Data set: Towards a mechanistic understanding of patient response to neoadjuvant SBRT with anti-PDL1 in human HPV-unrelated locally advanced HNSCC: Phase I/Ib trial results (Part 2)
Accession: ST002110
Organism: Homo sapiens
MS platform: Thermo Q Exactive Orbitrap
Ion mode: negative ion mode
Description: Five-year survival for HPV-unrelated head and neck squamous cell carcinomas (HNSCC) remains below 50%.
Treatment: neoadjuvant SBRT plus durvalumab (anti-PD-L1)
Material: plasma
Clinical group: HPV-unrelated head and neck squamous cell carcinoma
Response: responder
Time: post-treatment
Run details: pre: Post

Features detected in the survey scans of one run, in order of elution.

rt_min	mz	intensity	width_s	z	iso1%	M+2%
0.56	252.067	7.0e4	2	-	-	-
0.57	173.998	1.3e5	4	-	-	-
0.57	291.492	1.6e5	3	-	-	-
0.58	130.050	1.7e5	3	-	-	-
0.58	214.003	1.6e5	4	-	-	-
0.59	87.030	1.7e5	3	-	-	-
0.59	176.001	1.5e5	3	-	-	-
0.59	159.992	1.1e5	3	-	-	-
0.59	140.001	1.2e5	3	-	-	-
0.60	625.113	1.8e5	3	-	-	-
0.60	72.896	1.6e5	2	-	-	-
0.60	264.953	1.5e5	3	-	-	-
0.60	169.061	1.5e5	2	-	-	-
0.60	141.066	1.2e5	4	-	-	-
0.60	224.065	1.8e5	1	-	-	-
0.60	160.976	1.8e5	2	-	-	-
0.60	98.963	1.7e5	1	-	-	-
0.60	169.976	1.6e5	2	-	-	-
0.60	387.035	1.6e5	2	-	-	-
0.60	160.024	1.6e5	4	-	-	-
0.60	231.061	1.4e5	2	-	-	-
0.60	77.296	1.3e5	3	-	-	-
0.60	211.987	1.2e5	2	-	-	-
0.61	115.002	1.3e5	2	-	-	-
0.61	107.029	1.3e5	1	-	-	-
0.62	142.899	8.5e4	4	-	-	-
0.64	260.998	8.0e4	2	-	-	-
0.65	84.008	1.3e5	4	-	-	-
0.65	173.103	7.8e4	14	-	-	-
0.65	248.863	1.8e5	1	-	-	-
0.66	320.934	1.7e5	1	-	-	-
0.66	136.050	1.7e5	5	-	-	-
0.66	307.002	1.7e5	1	-	-	-
0.66	254.944	1.6e5	1	-	-	-
0.66	125.034	1.6e5	6	-	-	-
0.66	108.019	9.9e4	3	-	-	-
0.66	134.035	9.1e4	3	-	-	-
0.66	140.045	7.4e4	3	-	-	-
0.66	350.924	1.8e5	2	-	-	-
0.66	122.035	1.8e5	4	-	-	-
0.66	124.014	1.7e5	2	-	-	-
0.66	107.024	1.6e5	3	-	-	-
0.66	164.956	1.5e5	3	-	-	-
0.66	542.962	1.4e5	1	-	-	-
0.66	366.937	1.3e5	1	-	-	-
0.66	526.987	1.3e5	1	-	-	-
0.66	142.011	1.3e5	1	-	-	-
0.66	99.007	1.3e5	2	-	-	-
0.66	271.006	1.2e5	1	-	-	-
0.66	295.052	1.2e5	1	-	-	-
0.66	353.010	1.2e5	1	-	-	-
0.66	320.034	1.2e5	2	-	-	-
0.66	357.029	1.2e5	4	-	-	-
0.66	252.046	1.1e5	3	-	-	-
0.66	462.917	1.1e5	1	-	-	-
0.66	298.807	9.8e4	3	-	-	-
0.66	172.022	8.7e4	2	-	-	-
0.66	137.034	8.6e4	4	-	-	-
0.66	594.975	8.4e4	2	-	-	-
0.66	596.932	6.5e4	3	-	-	-
0.66	544.919	6.2e4	3	-	-	-
0.67	125.023	1.6e5	2	-	-	-
0.67	337.054	1.3e5	1	-	-	-
0.67	253.809	8.8e4	6	-	-	-
0.67	322.994	6.0e4	5	-	-	-
0.67	236.065	1.5e5	2	-	-	-
0.67	120.011	1.1e5	2	-	-	-
0.67	222.049	9.6e4	2	-	-	-
0.68	165.004	1.1e5	2	-	-	-
0.68	346.049	9.7e4	1	-	-	-
0.68	260.023	9.6e4	1	-	-	-
0.68	142.050	9.0e4	2	-	-	-
0.68	165.041	1.8e5	1	-	-	-
0.68	128.070	1.7e5	1	-	-	-
0.68	248.054	1.6e5	1	-	-	-
0.68	146.081	1.4e5	2	-	-	-
0.68	73.028	1.4e5	3	-	-	-
0.68	334.049	1.4e5	3	-	-	-
0.68	446.042	1.4e5	1	-	-	-
0.68	255.087	1.3e5	1	-	-	-
0.68	137.023	1.3e5	1	-	-	-
0.68	230.046	1.3e5	1	-	-	-
0.68	416.053	1.3e5	2	-	-	-
0.68	183.027	1.2e5	2	-	-	-
0.68	216.031	1.2e5	1	-	-	-
0.68	314.055	1.2e5	1	-	-	-
0.68	364.039	1.1e5	1	-	-	-
0.68	187.097	1.1e5	1	-	-	-
0.68	460.058	1.1e5	1	-	-	-
0.68	542.061	1.0e5	1	-	-	-
0.68	204.066	1.0e5	2	-	-	-
0.68	200.032	9.5e4	2	-	-	-
0.68	458.099	9.0e4	1	-	-	-
0.68	350.023	8.1e4	1	-	-	-
0.68	526.087	8.1e4	1	-	-	-
0.68	293.062	8.0e4	1	-	-	-
0.68	528.045	7.2e4	1	-	-	-
0.68	168.077	7.0e4	1	-	-	-
0.68	432.026	6.5e4	1	-	-	-
0.69	232.059	1.7e5	2	-	-	-
